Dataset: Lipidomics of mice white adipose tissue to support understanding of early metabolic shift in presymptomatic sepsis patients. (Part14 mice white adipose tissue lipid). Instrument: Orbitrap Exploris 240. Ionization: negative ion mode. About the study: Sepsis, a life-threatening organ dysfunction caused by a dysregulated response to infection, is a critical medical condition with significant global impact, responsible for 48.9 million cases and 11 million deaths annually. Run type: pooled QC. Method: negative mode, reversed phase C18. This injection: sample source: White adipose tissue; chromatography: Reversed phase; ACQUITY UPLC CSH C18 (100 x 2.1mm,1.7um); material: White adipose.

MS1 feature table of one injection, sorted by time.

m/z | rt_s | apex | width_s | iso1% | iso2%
849.110 | 262 | 2.6e6 | 4 | 68 | 55
934.066 | 262 | 1.4e6 | 6 | 65 | 58
507.121 | 262 | 1.1e6 | 7 | 38 | 40
779.115 | 262 | 8.9e5 | 7 | 67 | 74
879.116 | 262 | 5.1e5 | 3 | - | -
975.967 | 262 | 4.3e5 | 3 | 60 | -
931.061 | 262 | 3.7e5 | 9 | - | -
974.021 | 262 | 3.5e5 | 8 | - | -
905.977 | 263 | 1.9e6 | 8 | 67 | 66
869.008 | 263 | 5.8e5 | 8 | - | -
431.032 | 263 | 5.0e5 | 6 | - | -
932.058 | 263 | 4.7e5 | 6 | - | -
948.118 | 263 | 4.5e5 | 7 | 62 | 54
881.036 | 263 | 3.8e5 | 7 | 75 | -
903.980 | 263 | 1.2e6 | 8 | 69 | -
938.092 | 263 | 1.0e6 | 8 | - | -
940.088 | 263 | 8.6e5 | 7 | 46 | 40
879.195 | 263 | 5.9e5 | 5 | 75 | 77
912.010 | 263 | 4.0e5 | 9 | 89 | -
976.023 | 263 | 3.6e5 | 6 | 51 | -
872.012 | 263 | 3.5e5 | 5 | - | -
880.040 | 263 | 3.4e5 | 7 | - | -
896.040 | 263 | 3.4e5 | 22 | - | -
1487.284 | 264 | 9.7e5 | 5 | 131 | -
815.141 | 264 | 5.2e5 | 5 | 70 | -
857.129 | 264 | 3.5e5 | 4 | 54 | -
783.109 | 264 | 3.3e5 | 6 | - | -
201.071 | 264 | 3.3e5 | 7 | - | -
653.087 | 265 | 2.3e6 | 5 | 67 | 43
761.147 | 265 | 1.2e6 | 7 | 60 | 48
1249.214 | 265 | 1.0e6 | 3 | 69 | 44
745.050 | 265 | 9.6e5 | 5 | - | -
581.050 | 265 | 8.9e5 | 5 | 56 | 41
821.119 | 265 | 8.0e5 | 5 | - | -
822.119 | 265 | 7.5e5 | 5 | 58 | -
787.147 | 265 | 6.9e5 | 7 | 62 | -
1397.233 | 265 | 5.4e5 | 4 | 106 | -
599.060 | 265 | 5.1e5 | 8 | 57 | 53
930.058 | 265 | 4.7e5 | 9 | - | -
739.089 | 265 | 4.2e5 | 5 | 68 | -
858.070 | 265 | 4.2e5 | 9 | 65 | -
824.147 | 265 | 2.1e6 | 10 | 63 | 52
888.011 | 265 | 1.8e6 | 13 | 75 | 47
886.013 | 265 | 1.5e6 | 13 | 67 | -
203.087 | 265 | 1.3e6 | 10 | - | -
1337.265 | 265 | 1.0e6 | 3 | 113 | -
373.045 | 265 | 1.0e6 | 5 | 30 | 15
299.027 | 265 | 8.3e5 | 4 | - | -
567.087 | 265 | 7.7e5 | 6 | - | -
1248.217 | 265 | 7.5e5 | 4 | - | -
447.063 | 265 | 5.8e5 | 10 | - | -
745.207 | 265 | 5.8e5 | 5 | - | -
1247.217 | 265 | 5.4e5 | 4 | - | -
1158.169 | 265 | 5.2e5 | 2 | 82 | -
203.074 | 265 | 5.1e5 | 5 | - | -
568.089 | 265 | 4.7e5 | 7 | 51 | -
898.037 | 265 | 4.2e5 | 6 | - | -
820.134 | 265 | 4.1e5 | 5 | - | -
297.047 | 266 | 2.7e6 | 6 | 25 | 14
371.066 | 266 | 1.6e6 | 5 | 31 | -
723.051 | 266 | 5.0e5 | 5 | - | -
721.146 | 266 | 4.9e5 | 10 | - | -
288.936 | 266 | 4.1e5 | 17 | - | -
873.045 | 266 | 3.8e5 | 6 | 70 | -
929.057 | 266 | 3.7e5 | 5 | - | -
1025.161 | 267 | 2.2e6 | 4 | 90 | 88
1117.211 | 267 | 1.8e6 | 3 | 62 | 35
521.082 | 267 | 1.6e6 | 7 | 35 | 32
1115.211 | 267 | 1.6e6 | 4 | 91 | -
878.142 | 267 | 1.1e6 | 12 | 49 | -
722.050 | 267 | 5.5e5 | 5 | - | -
596.100 | 267 | 4.9e5 | 4 | 62 | -
891.009 | 267 | 4.4e5 | 12 | - | -
713.144 | 267 | 3.9e5 | 2 | - | -
611.132 | 267 | 3.5e5 | 5 | - | -
711.130 | 267 | 3.5e5 | 4 | - | -
565.090 | 267 | 3.3e5 | 5 | - | -
639.127 | 267 | 3.5e6 | 5 | 59 | 42
784.050 | 267 | 3.3e6 | 6 | 66 | 42
593.122 | 267 | 3.1e6 | 6 | 52 | 40
727.102 | 267 | 1.9e6 | 5 | 55 | 47
753.963 | 267 | 1.2e6 | 11 | - | -
683.135 | 267 | 9.3e5 | 5 | 66 | 40
739.051 | 267 | 6.3e5 | 4 | - | -
595.099 | 267 | 6.0e5 | 5 | - | -
1332.172 | 267 | 4.7e5 | 3 | 130 | -
834.036 | 267 | 4.6e5 | 7 | 80 | 69
865.066 | 267 | 4.3e5 | 9 | - | -
815.973 | 267 | 4.2e5 | 11 | - | -
769.148 | 267 | 4.1e5 | 6 | 54 | -
935.112 | 267 | 4.0e5 | 9 | 84 | -
881.083 | 267 | 3.9e5 | 5 | 73 | 79
767.988 | 268 | 2.3e6 | 11 | 44 | 20
654.302 | 268 | 2.0e6 | 5 | 37 | -
778.013 | 268 | 9.2e5 | 11 | 40 | -
816.973 | 268 | 3.7e5 | 5 | 51 | -
755.961 | 268 | 1.4e6 | 10 | 53 | 51
788.076 | 268 | 1.1e6 | 10 | 64 | 78
824.003 | 268 | 8.0e5 | 6 | 74 | 79
772.025 | 268 | 3.6e5 | 6 | - | -
754.965 | 269 | 6.9e5 | 12 | - | -
780.046 | 269 | 4.6e5 | 10 | 69 | 58
813.974 | 269 | 4.1e5 | 10 | - | -
801.140 | 270 | 8.4e5 | 6 | 54 | -
695.129 | 270 | 7.2e5 | 5 | 49 | 43
714.054 | 270 | 5.1e5 | 5 | 49 | 59
564.344 | 270 | 1.6e6 | 4 | 34 | 9
704.026 | 270 | 4.0e5 | 6 | 47 | 89
346.177 | 270 | 3.3e5 | 5 | - | -
912.003 | 272 | 4.1e5 | 5 | - | -
910.006 | 272 | 3.5e5 | 5 | 92 | -
664.435 | 272 | 3.9e5 | 5 | 37 | -
789.144 | 274 | 3.0e6 | 5 | 65 | 57
879.118 | 274 | 3.6e5 | 7 | 51 | -
715.125 | 274 | 8.1e5 | 5 | - | -
609.154 | 274 | 4.5e5 | 6 | 62 | 44
807.153 | 274 | 3.6e5 | 6 | 73 | 56
717.127 | 274 | 3.5e5 | 4 | 45 | -
878.121 | 274 | 3.5e5 | 4 | - | -
669.120 | 275 | 3.5e6 | 7 | 59 | 27
579.070 | 275 | 2.6e6 | 12 | 51 | 40
795.146 | 275 | 8.0e5 | 7 | 67 | -
759.169 | 275 | 4.3e5 | 7 | 61 | -
645.130 | 275 | 4.1e5 | 7 | 59 | 63
884.034 | 276 | 3.8e5 | 5 | 74 | -
744.047 | 277 | 1.3e6 | 8 | 59 | 73
725.121 | 277 | 9.7e5 | 8 | 60 | 40
754.076 | 277 | 7.5e5 | 8 | - | -
734.018 | 277 | 7.1e5 | 8 | 65 | 94
797.144 | 277 | 6.0e5 | 6 | 58 | -
822.166 | 277 | 4.8e5 | 7 | 78 | 57
829.134 | 278 | 1.9e6 | 7 | 68 | 57
858.087 | 278 | 3.6e6 | 7 | 77 | 57
877.132 | 279 | 5.1e5 | 7 | 55 | -
833.113 | 279 | 4.7e5 | 3 | - | -
854.037 | 279 | 3.5e5 | 4 | - | -
221.842 | 279 | 3.5e5 | 11 | - | -
256.955 | 279 | 3.3e5 | 13 | - | -
686.476 | 279 | 3.3e5 | 5 | 50 | -
206.973 | 280 | 1.6e6 | 13 | - | -
219.845 | 280 | 5.8e5 | 12 | - | -
210.950 | 280 | 3.7e5 | 12 | - | -
758.497 | 280 | 1.5e6 | 5 | 46 | 12
910.004 | 281 | 4.6e5 | 3 | 83 | 97
695.130 | 281 | 4.3e5 | 2 | 57 | -
714.054 | 281 | 4.1e5 | 2 | 50 | 54
896.082 | 282 | 1.8e6 | 6 | - | -
891.085 | 282 | 3.7e5 | 3 | - | -
743.138 | 282 | 3.1e6 | 7 | - | -
744.139 | 282 | 2.5e6 | 7 | - | -
673.097 | 282 | 1.4e6 | 7 | - | -
935.108 | 282 | 5.4e5 | 3 | 51 | 52
671.097 | 283 | 3.3e6 | 4 | - | -
521.083 | 283 | 3.9e5 | 3 | - | -
203.082 | 284 | 2.0e6 | 6 | - | -
690.451 | 284 | 1.9e6 | 4 | 55 | -
811.190 | 284 | 7.7e5 | 6 | - | -
942.069 | 284 | 7.2e5 | 15 | - | -
886.051 | 285 | 3.6e6 | 16 | - | -
821.115 | 285 | 2.6e6 | 4 | 55 | 79
821.186 | 285 | 2.3e6 | 9 | - | -
243.053 | 285 | 2.1e6 | 5 | - | -
581.140 | 285 | 2.0e6 | 5 | 48 | -
203.074 | 285 | 1.5e6 | 6 | - | -
806.116 | 285 | 1.2e6 | 6 | - | -
507.121 | 285 | 1.2e6 | 7 | 40 | -
783.188 | 285 | 1.1e6 | 7 | 67 | 63
944.063 | 285 | 1.1e6 | 5 | 52 | -
823.185 | 285 | 1.1e6 | 7 | - | -
804.070 | 285 | 9.7e5 | 6 | - | -
838.176 | 285 | 8.7e5 | 5 | - | -
227.022 | 285 | 8.4e5 | 5 | - | -
847.206 | 285 | 7.5e5 | 5 | - | -
505.123 | 285 | 5.5e5 | 8 | - | -
820.185 | 285 | 2.7e6 | 9 | - | -
828.196 | 285 | 2.4e6 | 5 | - | -
298.046 | 285 | 2.1e6 | 6 | - | -
201.071 | 285 | 1.5e6 | 5 | - | -
299.044 | 285 | 1.3e6 | 6 | - | -
922.028 | 285 | 1.0e6 | 8 | 52 | -
200.802 | 285 | 1.0e6 | 5 | - | -
837.174 | 285 | 8.9e5 | 7 | - | -
859.114 | 285 | 8.6e5 | 6 | - | -
201.052 | 285 | 8.1e5 | 5 | - | -
923.141 | 285 | 7.8e5 | 6 | - | -
391.091 | 285 | 7.6e5 | 6 | - | -
201.302 | 285 | 6.6e5 | 5 | - | -
201.047 | 285 | 5.0e5 | 5 | - | -
909.077 | 286 | 2.3e6 | 4 | 63 | 50
918.032 | 286 | 1.3e6 | 6 | 64 | 108
317.072 | 286 | 1.0e6 | 5 | - | -
839.173 | 286 | 9.2e5 | 6 | - | -
881.081 | 286 | 6.8e5 | 6 | - | -
227.494 | 286 | 6.1e5 | 7 | - | -
822.186 | 287 | 1.5e6 | 10 | - | -
953.121 | 287 | 9.6e5 | 5 | - | -
858.115 | 287 | 8.8e5 | 8 | - | -
886.115 | 287 | 7.4e5 | 8 | - | -
887.052 | 287 | 1.8e6 | 23 | 65 | -
954.123 | 287 | 9.4e5 | 5 | 84 | -
759.151 | 289 | 2.1e6 | 4 | 46 | 55
713.146 | 289 | 2.1e6 | 4 | - | -
714.147 | 289 | 1.6e6 | 4 | - | -
654.302 | 289 | 1.4e6 | 5 | - | -
805.115 | 289 | 1.3e6 | 3 | - | -
732.176 | 289 | 4.1e5 | 10 | - | -
581.069 | 289 | 4.0e5 | 4 | - | -
297.153 | 289 | 3.6e5 | 3 | - | -
670.120 | 289 | 8.8e5 | 5 | - | -
907.059 | 289 | 3.6e5 | 14 | - | -
902.113 | 290 | 3.3e6 | 8 | 77 | 60
893.155 | 290 | 2.5e6 | 5 | 84 | 86
939.160 | 290 | 7.8e5 | 5 | 85 | 92
715.125 | 290 | 5.0e5 | 5 | 57 | -
656.159 | 290 | 3.6e5 | 16 | 59 | -
877.159 | 291 | 1.6e6 | 12 | 33 | -
595.101 | 291 | 3.7e5 | 8 | - | -
895.082 | 291 | 2.6e6 | 17 | - | -
897.082 | 291 | 8.0e5 | 15 | - | -
943.068 | 291 | 3.8e5 | 5 | - | -
695.129 | 292 | 4.1e5 | 3 | 63 | -
699.094 | 294 | 3.4e6 | 5 | 66 | 54
653.088 | 294 | 1.8e6 | 6 | 59 | 31
790.049 | 294 | 7.6e5 | 5 | - | -
599.060 | 294 | 6.5e5 | 4 | 50 | -
932.059 | 294 | 3.9e5 | 5 | - | -
447.063 | 294 | 3.3e5 | 10 | - | -
581.049 | 295 | 2.2e6 | 5 | 43 | 36
806.134 | 295 | 1.3e6 | 6 | 64 | 58
717.105 | 295 | 1.3e6 | 5 | 71 | 62
948.117 | 295 | 8.8e5 | 5 | 57 | -
938.094 | 295 | 8.4e5 | 6 | - | -
787.148 | 295 | 6.6e5 | 6 | 74 | -
889.057 | 295 | 5.8e5 | 8 | - | -
672.175 | 295 | 5.6e5 | 5 | - | -
201.071 | 295 | 5.2e5 | 4 | - | -
311.169 | 295 | 4.9e5 | 25 | - | -
672.024 | 295 | 4.6e5 | 5 | - | -
872.065 | 295 | 4.3e5 | 5 | 82 | 61
919.166 | 295 | 4.2e5 | 6 | - | -
965.991 | 295 | 3.7e5 | 4 | - | -
779.116 | 296 | 3.6e6 | 6 | 67 | 84
905.977 | 296 | 1.4e6 | 6 | 66 | 63
877.112 | 296 | 1.2e6 | 6 | 74 | 72
879.038 | 296 | 6.0e5 | 6 | - | -
445.084 | 296 | 5.7e5 | 16 | - | -
656.068 | 296 | 5.2e5 | 8 | - | -
690.450 | 296 | 3.9e5 | 7 | - | -
934.067 | 296 | 2.2e6 | 6 | 59 | 64
849.110 | 296 | 2.1e6 | 5 | 85 | 61
857.131 | 296 | 1.9e6 | 7 | 73 | 57
903.979 | 296 | 9.1e5 | 6 | 81 | -
974.019 | 296 | 6.3e5 | 6 | 57 | -
963.990 | 296 | 4.5e5 | 5 | - | -
930.057 | 296 | 4.2e5 | 7 | 63 | -
977.019 | 296 | 3.5e5 | 4 | - | -
699.185 | 297 | 1.5e6 | 6 | 62 | 48
940.089 | 297 | 7.6e5 | 6 | 68 | -
729.084 | 297 | 7.5e5 | 5 | - | -
939.092 | 297 | 7.1e5 | 6 | - | -
869.009 | 297 | 5.9e5 | 6 | 85 | 109
912.018 | 297 | 4.4e5 | 6 | 75 | -
815.141 | 297 | 4.0e5 | 6 | - | -
800.141 | 297 | 3.9e5 | 12 | - | -
828.094 | 297 | 3.7e5 | 9 | 66 | 56
521.082 | 298 | 5.3e5 | 4 | - | -
908.975 | 298 | 4.7e5 | 6 | 75 | -
821.141 | 298 | 3.8e5 | 5 | - | -
655.066 | 298 | 5.6e5 | 6 | - | -
910.023 | 298 | 5.5e5 | 5 | - | -
909.025 | 298 | 3.6e5 | 4 | - | -
908.024 | 299 | 3.5e5 | 6 | - | -
794.172 | 300 | 6.7e5 | 5 | - | -
920.032 | 300 | 6.4e5 | 6 | - | -
793.171 | 301 | 6.3e5 | 5 | - | -
848.057 | 302 | 1.1e6 | 9 | 69 | 95
858.086 | 302 | 1.0e6 | 9 | 73 | 73
579.070 | 302 | 7.6e5 | 11 | 57 | 32
829.134 | 302 | 4.8e5 | 8 | 71 | 60
939.161 | 304 | 6.8e5 | 5 | 85 | 80
1028.048 | 304 | 3.4e5 | 5 | 96 | 85
893.155 | 305 | 2.1e6 | 7 | 86 | 73
917.097 | 305 | 7.4e5 | 5 | 63 | 67
1007.149 | 305 | 6.1e5 | 5 | 82 | 76
666.450 | 305 | 2.4e6 | 7 | 45 | 11
929.968 | 305 | 8.1e5 | 5 | 59 | 53
927.970 | 305 | 6.3e5 | 5 | 66 | -
939.997 | 305 | 6.3e5 | 5 | 58 | 20
839.082 | 305 | 5.8e5 | 5 | 69 | 91
937.999 | 305 | 5.6e5 | 5 | 85 | -
922.079 | 305 | 5.0e5 | 7 | 57 | -
849.110 | 306 | 2.7e6 | 5 | 79 | 69
731.065 | 306 | 4.4e5 | 5 | 57 | 66
989.099 | 306 | 3.4e5 | 7 | 90 | -
447.063 | 306 | 3.3e5 | 8 | 35 | -
817.157 | 307 | 2.1e6 | 6 | 80 | 62
999.130 | 307 | 1.8e6 | 6 | 96 | 82
728.108 | 307 | 1.6e6 | 8 | 73 | 59
727.110 | 307 | 1.3e6 | 7 | - | -
669.120 | 307 | 1.0e6 | 11 | 68 | -
1067.115 | 307 | 5.1e5 | 6 | 82 | 103
991.097 | 307 | 4.5e5 | 6 | 70 | 48
1079.985 | 307 | 3.9e5 | 6 | 76 | 58
863.072 | 307 | 3.8e5 | 5 | 72 | 74
788.073 | 308 | 2.1e6 | 5 | 55 | 79
769.146 | 308 | 1.3e6 | 6 | 60 | 52
708.021 | 308 | 1.2e6 | 8 | 37 | 20
798.102 | 308 | 1.1e6 | 6 | 57 | 43
689.156 | 308 | 8.7e5 | 6 | 59 | 75
778.044 | 308 | 7.9e5 | 5 | 62 | 100
764.036 | 308 | 7.1e5 | 8 | 57 | 66
792.074 | 308 | 6.4e5 | 5 | 56 | 19
623.168 | 308 | 5.7e5 | 6 | 52 | 33
767.172 | 308 | 5.5e5 | 5 | 74 | -
716.175 | 308 | 5.0e5 | 5 | 62 | 49
704.026 | 309 | 2.8e6 | 9 | 53 | 98
653.180 | 309 | 2.6e6 | 5 | 58 | 35
738.135 | 309 | 1.1e6 | 7 | 65 | 41
609.135 | 309 | 5.4e5 | 5 | 51 | 45
699.185 | 309 | 4.5e5 | 5 | - | -
695.995 | 309 | 4.5e5 | 9 | - | -
339.200 | 309 | 3.4e5 | 9 | - | -
745.119 | 309 | 1.9e6 | 7 | 75 | 57
461.116 | 309 | 1.9e6 | 7 | 40 | 26
579.161 | 309 | 1.0e6 | 6 | 61 | 35
662.084 | 309 | 4.2e5 | 8 | 65 | 49
693.998 | 309 | 4.0e5 | 8 | 67 | -
730.178 | 310 | 1.2e6 | 6 | - | -
667.135 | 310 | 1.0e6 | 8 | 59 | -
881.518 | 310 | 9.6e5 | 5 | 50 | 16
371.066 | 310 | 7.7e5 | 10 | - | -
774.066 | 310 | 5.5e5 | 6 | 70 | 54
533.156 | 310 | 5.5e5 | 5 | 46 | -
905.978 | 310 | 4.6e5 | 6 | 69 | 65
950.162 | 310 | 4.6e5 | 8 | 94 | 49
798.528 | 310 | 4.3e5 | 5 | 40 | -
732.175 | 310 | 4.2e5 | 8 | 42 | -
712.059 | 310 | 3.5e5 | 8 | - | -
916.006 | 311 | 1.5e6 | 5 | 56 | 37
924.052 | 311 | 1.1e6 | 6 | 93 | 104
914.009 | 311 | 1.1e6 | 6 | 84 | -
906.114 | 311 | 9.9e5 | 6 | - | -
655.065 | 311 | 9.2e5 | 8 | 63 | 50
934.082 | 311 | 8.3e5 | 6 | 91 | 74
799.142 | 311 | 6.0e5 | 8 | - | -
810.035 | 311 | 5.0e5 | 9 | 50 | 42
949.162 | 311 | 4.8e5 | 7 | - | -
1006.124 | 311 | 4.7e5 | 6 | 78 | 72
996.096 | 311 | 9.0e5 | 5 | 76 | 109
818.066 | 311 | 5.9e5 | 8 | 71 | 91
977.170 | 311 | 5.7e5 | 5 | 92 | 73
780.518 | 311 | 4.3e5 | 6 | 57 | -
808.037 | 311 | 4.3e5 | 10 | 64 | -
210.950 | 311 | 3.4e5 | 18 | - | -
871.143 | 312 | 4.0e5 | 6 | 84 | -
932.104 | 312 | 3.5e5 | 12 | - | -
219.845 | 313 | 4.5e5 | 16 | - | -
716.466 | 313 | 1.7e6 | 7 | 44 | -
840.007 | 314 | 1.3e6 | 3 | 49 | -
838.011 | 314 | 1.1e6 | 3 | 76 | -
755.114 | 314 | 7.7e5 | 3 | - | -
756.116 | 314 | 7.5e5 | 3 | 65 | -
776.036 | 314 | 6.6e5 | 3 | 36 | -
829.116 | 314 | 6.5e5 | 3 | - | -
774.037 | 314 | 6.3e5 | 3 | - | -
850.037 | 314 | 5.8e5 | 5 | 55 | -
848.040 | 314 | 5.5e5 | 3 | - | -
784.068 | 314 | 5.0e5 | 3 | 55 | -
829.980 | 315 | 3.6e5 | 3 | - | -
595.101 | 315 | 8.7e5 | 7 | 52 | -
863.102 | 316 | 1.4e6 | 8 | 50 | -
815.141 | 317 | 1.3e6 | 7 | 64 | -
593.124 | 317 | 4.4e5 | 9 | - | -
830.101 | 317 | 4.1e5 | 15 | - | -
810.132 | 317 | 1.6e6 | 8 | - | -
744.026 | 317 | 9.9e5 | 5 | - | -
203.074 | 317 | 9.3e5 | 6 | - | -
867.008 | 317 | 8.7e5 | 7 | - | -
866.006 | 317 | 7.6e5 | 7 | - | -
201.071 | 317 | 7.2e5 | 7 | - | -
827.094 | 317 | 7.1e5 | 4 | 69 | -
1014.087 | 317 | 5.9e5 | 5 | - | -
928.011 | 317 | 5.3e5 | 7 | 63 | 95
879.115 | 317 | 4.5e5 | 5 | - | -
903.035 | 317 | 3.6e5 | 7 | - | -
203.087 | 318 | 2.3e6 | 6 | - | -
833.034 | 318 | 1.7e6 | 8 | 72 | 98
745.067 | 318 | 1.5e6 | 5 | - | -
849.110 | 318 | 8.5e5 | 5 | 70 | -
891.008 | 318 | 7.8e5 | 7 | 66 | 93
828.153 | 318 | 5.6e5 | 6 | - | -
901.039 | 318 | 5.3e5 | 7 | - | -
780.069 | 318 | 3.4e5 | 6 | - | -
811.127 | 319 | 3.0e6 | 7 | 54 | 49
873.999 | 319 | 2.1e6 | 7 | 39 | -
802.123 | 319 | 6.9e5 | 7 | - | -
803.120 | 319 | 6.8e5 | 7 | 62 | 52
1013.085 | 319 | 4.4e5 | 7 | - | -
940.041 | 319 | 4.2e5 | 7 | - | -
227.494 | 319 | 3.9e5 | 6 | - | -
